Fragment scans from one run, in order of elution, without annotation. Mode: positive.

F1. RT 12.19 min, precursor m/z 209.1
m/z Int.
132.8 1000
149.8 777
190.8 463
103.0 358
167.8 343
72.9 181
209.0 102
91.0 101
152.0 87
209.0 76
165.0 45

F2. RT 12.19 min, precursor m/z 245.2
m/z Int.
57.0 1000

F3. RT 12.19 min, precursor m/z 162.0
m/z Int.
57.9 1000
98.9 518
73.9 224
72.9 222

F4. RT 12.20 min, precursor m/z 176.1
m/z Int.
55.9 1000
72.9 712
56.9 314
105.0 311
89.9 287
130.0 173
86.9 141
72.9 129
70.0 63

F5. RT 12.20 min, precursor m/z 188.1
m/z Int.
93.0 1000
73.9 817
188.0 711
101.9 174

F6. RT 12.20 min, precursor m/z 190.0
m/z Int.
72.9 1000
62.9 310

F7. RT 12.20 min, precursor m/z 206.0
m/z Int.
72.9 1000
89.9 833
55.9 657

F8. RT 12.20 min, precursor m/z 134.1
m/z Int.
74.9 1000
92.9 703
64.9 686
134.0 422
57.9 417
70.9 102

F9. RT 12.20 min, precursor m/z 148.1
m/z Int.
148.0 1000
148.0 750
62.9 652
51.0 587
132.0 472
148.1 250

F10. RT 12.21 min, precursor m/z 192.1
m/z Int.
91.0 1000
72.9 895
119.0 381
103.0 355
150.8 215
56.9 132

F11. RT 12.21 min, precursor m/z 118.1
m/z Int.
72.9 1000
58.0 942
59.9 838
76.9 541
55.9 444
56.9 266
71.9 112

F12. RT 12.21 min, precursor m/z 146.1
m/z Int.
55.9 1000
72.9 952
59.9 805
100.9 672
56.9 588
60.9 464
101.9 338
55.9 278
100.9 224
90.0 141
62.9 118
56.9 112
76.9 65
57.0 56

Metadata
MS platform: ABI Sciex 5600 TripleTOF
Study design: Tryptophan metabolites were quantified in serum of trial participants after four weeks on a standardized isocaloric diet. Runs are serum samples plus a calibration standard series.
Run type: standard
Method: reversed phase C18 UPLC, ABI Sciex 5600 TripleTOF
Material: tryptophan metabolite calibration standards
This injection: diluted factor: 1; chromatography: Reversed phase; ACQUITY UPLC BEH C18 (100 x 2.1mm,1.7um)
Study: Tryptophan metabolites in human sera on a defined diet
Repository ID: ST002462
